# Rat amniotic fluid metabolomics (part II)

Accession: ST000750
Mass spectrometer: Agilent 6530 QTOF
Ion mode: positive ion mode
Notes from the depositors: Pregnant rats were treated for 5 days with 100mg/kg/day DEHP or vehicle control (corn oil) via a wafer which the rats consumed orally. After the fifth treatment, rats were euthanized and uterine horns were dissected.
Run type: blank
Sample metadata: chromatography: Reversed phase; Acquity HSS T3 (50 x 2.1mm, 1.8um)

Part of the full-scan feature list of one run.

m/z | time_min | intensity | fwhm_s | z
836.548 | 24.45 | 4.0e3 | 3 | 2
432.759 | 24.45 | 3.3e3 | 5 | 2
827.555 | 24.46 | 1.6e4 | 3 | 2
143.959 | 24.46 | 8.7e3 | 7 | -
821.587 | 24.46 | 3.8e3 | 4 | -
892.537 | 24.46 | 3.4e3 | 4 | 1
84.960 | 24.47 | 1.8e4 | 7 | -
184.985 | 24.47 | 8.8e3 | 6 | -
145.955 | 24.47 | 3.5e3 | 7 | 1
791.048 | 24.47 | 1.3e4 | 5 | 1
768.559 | 24.47 | 7.4e3 | 5 | 1
167.012 | 24.47 | 3.4e3 | 6 | -
815.555 | 24.48 | 2.1e4 | 5 | 2
824.546 | 24.48 | 3.9e3 | 6 | 2
794.558 | 24.48 | 3.8e3 | 5 | -
504.345 | 24.49 | 9.4e3 | 5 | 1
792.585 | 24.49 | 9.0e3 | 7 | 1
818.558 | 24.49 | 3.6e3 | 4 | 2
742.539 | 24.50 | 9.1e3 | 4 | -
337.168 | 24.50 | 4.5e3 | 9 | -
420.755 | 24.50 | 3.4e3 | 4 | 2
430.381 | 24.51 | 1.7e4 | 4 | -
431.387 | 24.51 | 1.4e4 | 4 | 1
429.373 | 24.51 | 6.5e3 | 4 | -
790.566 | 24.52 | 2.1e4 | 4 | 1
812.549 | 24.52 | 1.0e4 | 3 | 2
868.537 | 24.52 | 5.7e3 | 5 | 1
748.531 | 24.52 | 1.3e4 | 3 | 1
818.570 | 24.52 | 5.1e3 | 5 | 1
820.585 | 24.54 | 1.0e4 | 4 | -
753.591 | 24.55 | 1.1e4 | 7 | -
777.066 | 24.56 | 6.2e3 | 9 | 2
830.569 | 24.62 | 2.6e4 | 5 | 1
718.576 | 24.62 | 5.4e3 | 6 | 1
774.029 | 24.62 | 4.0e3 | 3 | -
788.561 | 24.62 | 2.6e4 | 5 | 1
834.598 | 24.62 | 2.5e4 | 10 | 1
423.771 | 24.62 | 1.5e4 | 4 | 2
815.566 | 24.62 | 1.1e4 | 10 | -
795.054 | 24.62 | 7.1e3 | 6 | -
385.281 | 24.62 | 6.2e3 | 9 | 2
746.520 | 24.62 | 5.9e3 | 3 | 1
754.590 | 24.62 | 4.8e3 | 6 | -
412.271 | 24.63 | 2.4e4 | 7 | 1
816.574 | 24.63 | 1.1e4 | 8 | -
402.765 | 24.63 | 9.9e3 | 4 | 2
810.057 | 24.63 | 5.5e3 | 7 | -
381.741 | 24.63 | 4.3e3 | 4 | 2
818.570 | 24.64 | 1.7e4 | 5 | 1
417.770 | 24.64 | 7.7e3 | 4 | 2
799.573 | 24.64 | 3.9e3 | 4 | -
828.558 | 24.64 | 3.7e3 | 10 | 2
778.549 | 24.65 | 1.1e4 | 4 | 2
822.584 | 24.65 | 4.9e3 | 8 | -
836.595 | 24.65 | 3.7e3 | 7 | -
700.529 | 24.66 | 1.3e4 | 4 | 1
783.051 | 24.66 | 9.7e3 | 6 | -
775.557 | 24.66 | 7.3e3 | 4 | -
754.039 | 24.66 | 4.1e3 | 4 | -
386.762 | 24.67 | 2.5e4 | 5 | 2
758.043 | 24.67 | 6.6e3 | 4 | 1
761.555 | 24.67 | 5.2e3 | 3 | -
762.042 | 24.67 | 4.6e3 | 4 | 2
436.776 | 24.67 | 4.2e3 | 8 | 2
369.742 | 24.67 | 3.7e3 | 5 | 2
807.050 | 24.67 | 3.6e3 | 6 | -
722.510 | 24.67 | 3.4e3 | 5 | 1
798.055 | 24.68 | 8.0e3 | 6 | -
776.553 | 24.68 | 7.8e3 | 5 | 2
856.574 | 24.68 | 7.6e3 | 8 | 1
399.755 | 24.68 | 6.3e3 | 4 | 2
826.535 | 24.68 | 3.7e3 | 4 | 1
780.555 | 24.69 | 9.6e3 | 7 | 1
145.954 | 24.69 | 9.5e3 | 8 | 1
817.577 | 24.69 | 5.7e3 | 6 | -
492.346 | 24.69 | 4.1e3 | 5 | 1
141.961 | 24.69 | 4.0e3 | 8 | -
101.965 | 24.69 | 3.5e3 | 7 | -
143.959 | 24.70 | 2.3e4 | 7 | -
168.982 | 24.70 | 9.7e3 | 7 | 1
167.012 | 24.70 | 9.2e3 | 7 | -
99.970 | 24.70 | 9.0e3 | 7 | -
792.053 | 24.70 | 8.5e3 | 6 | -
140.995 | 24.70 | 8.2e3 | 7 | -
817.060 | 24.70 | 5.8e3 | 8 | 1
184.985 | 24.71 | 2.2e4 | 7 | 1
829.566 | 24.71 | 6.4e3 | 4 | 2
116.986 | 24.71 | 5.0e3 | 7 | -
813.592 | 24.71 | 4.8e3 | 4 | -
808.052 | 24.71 | 4.6e3 | 7 | -
504.345 | 24.71 | 3.9e3 | 5 | 1
894.546 | 24.71 | 3.3e3 | 5 | 1
814.571 | 24.72 | 2.1e4 | 5 | -
415.770 | 24.72 | 1.1e4 | 5 | 2
796.056 | 24.72 | 7.5e3 | 6 | -
790.061 | 24.72 | 5.3e3 | 3 | -
821.059 | 24.72 | 4.3e3 | 5 | 2
812.052 | 24.72 | 3.8e3 | 5 | -
129.979 | 24.72 | 3.4e3 | 7 | -
809.063 | 24.72 | 1.0e4 | 4 | -
412.761 | 24.72 | 9.9e3 | 2 | 2
394.747 | 24.72 | 7.3e3 | 5 | 2
799.553 | 24.72 | 7.0e3 | 4 | 2
791.050 | 24.72 | 5.2e3 | 8 | -
852.541 | 24.72 | 4.1e3 | 4 | 1
398.287 | 24.73 | 1.2e4 | 3 | -
787.562 | 24.73 | 9.7e3 | 3 | 2
413.759 | 24.73 | 5.2e3 | 4 | 2
782.072 | 24.73 | 4.8e3 | 2 | -
804.562 | 24.74 | 9.9e3 | 5 | 2
726.543 | 24.74 | 4.9e3 | 4 | 1
787.052 | 24.74 | 3.5e3 | 4 | -
784.057 | 24.75 | 1.5e4 | 3 | 1
778.074 | 24.75 | 6.1e3 | 3 | -
844.549 | 24.75 | 5.3e3 | 3 | -
775.038 | 24.75 | 4.5e3 | 2 | -
781.573 | 24.83 | 7.6e3 | 4 | -
339.183 | 24.83 | 7.4e3 | 5 | -
788.543 | 24.83 | 7.4e3 | 5 | 2
771.571 | 24.83 | 5.4e3 | 6 | 2
391.777 | 24.83 | 4.8e3 | 4 | -
478.330 | 24.84 | 1.5e4 | 5 | 1
804.566 | 24.84 | 9.1e3 | 4 | 2
844.545 | 24.84 | 7.7e3 | 7 | 1
797.069 | 24.86 | 1.3e4 | 5 | -
733.621 | 24.86 | 6.3e3 | 5 | 1
797.588 | 24.87 | 8.7e3 | 7 | -
758.580 | 24.87 | 6.6e3 | 7 | 1
791.573 | 24.87 | 6.3e3 | 7 | -
403.772 | 24.87 | 4.3e3 | 5 | 2
817.065 | 24.87 | 1.9e4 | 5 | -
425.769 | 24.87 | 6.4e3 | 4 | 2
813.576 | 24.87 | 6.3e3 | 6 | 2
819.591 | 24.87 | 6.0e3 | 5 | -
752.559 | 24.87 | 5.3e3 | 6 | 1
853.569 | 24.88 | 1.2e4 | 4 | 2
814.563 | 24.88 | 6.6e3 | 6 | 1
785.610 | 24.88 | 5.9e3 | 5 | -
834.074 | 24.89 | 1.3e4 | 4 | -
748.585 | 24.89 | 6.9e3 | 4 | 1
757.607 | 24.89 | 5.1e3 | 3 | -
751.547 | 24.89 | 3.9e3 | 3 | -
415.760 | 24.89 | 3.3e3 | 6 | 2
445.763 | 24.89 | 3.3e3 | 5 | 2
756.590 | 24.90 | 5.3e3 | 5 | -
918.554 | 24.90 | 3.9e3 | 5 | 1
184.985 | 24.91 | 1.8e4 | 7 | 1
167.013 | 24.91 | 7.6e3 | 7 | -
168.983 | 24.91 | 7.1e3 | 7 | 1
99.970 | 24.91 | 6.2e3 | 7 | -
411.296 | 24.91 | 5.9e3 | 5 | -
116.986 | 24.91 | 4.3e3 | 7 | -
800.585 | 24.91 | 4.1e3 | 7 | -
411.791 | 24.91 | 3.8e3 | 5 | -
792.575 | 24.92 | 2.4e4 | 6 | 1
798.598 | 24.92 | 2.0e4 | 5 | 1
143.959 | 24.92 | 1.9e4 | 7 | -
820.581 | 24.92 | 1.0e4 | 4 | -
404.780 | 24.92 | 7.9e3 | 4 | 2
145.955 | 24.92 | 7.5e3 | 7 | 1
140.995 | 24.92 | 5.7e3 | 7 | -
793.066 | 24.92 | 5.1e3 | 3 | 1
418.777 | 24.92 | 4.3e3 | 5 | 2
392.283 | 24.92 | 3.3e3 | 3 | -
745.616 | 24.92 | 1.1e4 | 3 | -
821.579 | 24.92 | 9.2e3 | 4 | 2
806.588 | 24.92 | 7.6e3 | 6 | -
841.573 | 24.92 | 7.1e3 | 6 | 2
810.074 | 24.92 | 6.0e3 | 5 | -
504.347 | 24.92 | 5.4e3 | 4 | 1
809.071 | 24.92 | 5.1e3 | 7 | -
821.068 | 24.92 | 3.5e3 | 7 | -
826.560 | 24.92 | 3.4e3 | 11 | 2
806.073 | 24.93 | 7.1e3 | 3 | -
818.074 | 24.94 | 1.9e4 | 6 | -
769.568 | 24.94 | 9.8e3 | 4 | -
809.051 | 24.94 | 5.0e3 | 3 | -
838.568 | 24.94 | 4.3e3 | 4 | 2
894.553 | 24.94 | 4.3e3 | 5 | 1
361.168 | 24.94 | 3.6e3 | 5 | 1
433.764 | 24.94 | 3.5e3 | 5 | 2
829.572 | 24.97 | 2.3e4 | 5 | 2
718.575 | 24.97 | 6.4e3 | 5 | 1
814.560 | 25.08 | 8.9e3 | 4 | 2
806.901 | 25.08 | 3.6e3 | 5 | -
820.615 | 25.09 | 7.0e3 | 5 | 1
422.265 | 25.09 | 3.7e3 | 7 | -
817.583 | 25.10 | 1.4e4 | 9 | 2
337.168 | 25.10 | 6.9e3 | 10 | 1
422.764 | 25.10 | 3.4e3 | 10 | 2
506.361 | 25.11 | 1.4e4 | 9 | 1
870.554 | 25.11 | 9.5e3 | 10 | 1
421.764 | 25.11 | 6.4e3 | 8 | 2
817.093 | 25.11 | 6.1e3 | 7 | -
424.304 | 25.11 | 5.8e3 | 8 | -
830.579 | 25.12 | 1.9e4 | 5 | 2
831.601 | 25.12 | 1.4e4 | 5 | -
424.783 | 25.12 | 1.1e4 | 10 | 2
839.596 | 25.12 | 6.8e3 | 7 | -
414.280 | 25.12 | 3.8e3 | 10 | 1
